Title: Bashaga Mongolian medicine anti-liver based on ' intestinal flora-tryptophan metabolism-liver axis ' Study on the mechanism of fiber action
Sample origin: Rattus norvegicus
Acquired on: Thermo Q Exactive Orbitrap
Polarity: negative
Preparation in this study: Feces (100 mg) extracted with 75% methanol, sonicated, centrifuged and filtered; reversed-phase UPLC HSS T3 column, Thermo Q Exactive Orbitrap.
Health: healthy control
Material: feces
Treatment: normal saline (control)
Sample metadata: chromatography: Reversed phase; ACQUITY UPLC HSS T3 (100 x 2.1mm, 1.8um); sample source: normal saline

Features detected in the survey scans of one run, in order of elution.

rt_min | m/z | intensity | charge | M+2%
7.27 | 349.238 | 1.9e6 | 1 | -
7.27 | 347.223 | 1.3e6 | 1 | -
7.27 | 537.256 | 9.8e5 | 1 | -
7.34 | 373.205 | 2.1e6 | 1 | 4
7.34 | 311.223 | 1.0e6 | 1 | -
7.34 | 279.233 | 6.9e5 | 1 | -
7.37 | 190.928 | 1.6e6 | - | -
7.41 | 540.331 | 7.4e6 | 1 | 5
7.41 | 478.294 | 1.0e6 | 1 | -
7.48 | 309.207 | 1.1e6 | 1 | -
7.56 | 566.346 | 7.7e5 | 1 | -
7.56 | 449.327 | 5.5e5 | 1 | -
7.59 | 295.228 | 3.3e6 | 1 | -
7.63 | 478.294 | 2.0e6 | 1 | 4
7.63 | 561.328 | 6.0e5 | 1 | -
7.66 | 455.317 | 4.2e6 | 1 | -
7.70 | 436.283 | 2.5e6 | 1 | -
7.74 | 523.313 | 1.2e6 | 1 | 7
7.77 | 457.333 | 7.7e5 | 1 | -
7.81 | 566.346 | 3.5e6 | 1 | 6
7.84 | 297.243 | 5.7e6 | 1 | 2
7.84 | 122.893 | 1.8e6 | - | -
7.84 | 233.154 | 1.7e6 | 1 | -
7.88 | 243.899 | 5.4e6 | - | -
7.88 | 245.895 | 2.0e6 | - | -
7.88 | 363.254 | 1.2e6 | 1 | -
7.99 | 466.294 | 2.4e6 | 1 | 4
8.03 | 313.239 | 1.0e6 | - | -
8.06 | 328.249 | 9.8e5 | 1 | -
8.06 | 462.299 | 7.0e5 | 1 | -
8.06 | 293.212 | 6.1e5 | 1 | -
8.13 | 496.268 | 1.0e6 | 1 | -
8.21 | 407.317 | 1.2e6 | 1 | -
8.21 | 568.218 | 8.0e5 | 1 | 70
8.21 | 604.195 | 6.9e5 | 1 | 85
8.24 | 476.278 | 1.3e6 | 1 | -
8.32 | 564.333 | 1.1e6 | 1 | -
8.39 | 457.333 | 1.0e6 | 1 | -
8.39 | 385.275 | 6.3e5 | 1 | -
8.46 | 377.270 | 4.2e6 | 1 | -
8.46 | 407.317 | 1.1e6 | 1 | -
8.46 | 375.254 | 6.6e5 | - | -
8.50 | 537.328 | 1.3e6 | 1 | 6
8.53 | 279.233 | 1.3e6 | 1 | -
8.53 | 399.254 | 7.4e5 | 1 | -
8.53 | 361.275 | 6.9e5 | 1 | -
8.57 | 563.344 | 7.2e5 | - | -
8.61 | 426.031 | 1.7e6 | 1 | 64
8.61 | 436.060 | 1.4e6 | 1 | 37
8.68 | 299.259 | 5.1e6 | - | -
8.68 | 521.221 | 9.6e5 | - | -
8.68 | 536.132 | 6.9e5 | - | -
8.68 | 538.129 | 6.3e5 | - | -
8.75 | 269.212 | 1.9e6 | 1 | -
8.79 | 480.310 | 2.3e6 | 1 | -
8.79 | 342.265 | 9.4e5 | 1 | -
8.79 | 441.301 | 5.8e5 | - | -
8.79 | 439.247 | 5.4e5 | 1 | -
8.82 | 563.344 | 1.5e6 | 1 | 8
8.86 | 299.259 | 2.2e7 | 1 | 2
8.86 | 399.184 | 2.6e6 | 1 | 7
8.86 | 424.124 | 1.6e6 | 1 | 60
8.86 | 144.922 | 1.1e6 | - | -
8.86 | 367.246 | 7.4e5 | - | -
8.86 | 100.932 | 7.0e5 | - | -
8.86 | 460.101 | 6.7e5 | - | -
8.86 | 462.098 | 5.9e5 | 1 | 29
8.86 | 265.148 | 5.4e5 | 1 | -
8.89 | 134.894 | 7.3e6 | - | -
8.89 | 146.965 | 6.7e6 | - | -
8.89 | 604.195 | 2.9e6 | 1 | 93
8.89 | 136.891 | 2.3e6 | - | -
8.89 | 135.894 | 8.3e5 | - | -
8.89 | 216.880 | 6.6e5 | - | -
8.89 | 116.920 | 5.5e5 | - | -
8.93 | 568.218 | 3.0e6 | 1 | 58
8.93 | 595.237 | 9.7e5 | 1 | 35
8.93 | 608.188 | 8.1e5 | 1 | -
8.93 | 578.246 | 6.6e5 | 1 | -
8.97 | 353.212 | 2.1e6 | - | -
9.00 | 297.153 | 6.8e5 | 1 | 6
9.00 | 403.286 | 5.2e5 | 1 | -
9.04 | 391.286 | 1.9e6 | 1 | -
9.08 | 363.291 | 1.5e6 | 1 | -
9.08 | 568.362 | 1.3e6 | 1 | 6
9.08 | 521.333 | 1.1e6 | 1 | -
9.18 | 445.332 | 9.3e5 | 1 | -
9.18 | 117.928 | 9.2e5 | - | -
9.22 | 439.247 | 1.1e6 | 1 | 3
9.22 | 477.343 | 1.0e6 | 1 | -
9.22 | 295.228 | 5.3e5 | 1 | -
9.29 | 271.228 | 2.4e6 | 1 | -
9.29 | 582.233 | 9.5e5 | 1 | 62
9.29 | 464.315 | 8.8e5 | 1 | -
9.29 | 100.932 | 8.1e5 | - | -
9.29 | 618.210 | 7.9e5 | 1 | 102
9.29 | 433.332 | 5.3e5 | - | -
9.36 | 521.333 | 7.6e5 | 1 | -
9.36 | 475.343 | 6.3e5 | 1 | -
9.40 | 595.385 | 8.6e5 | 1 | -
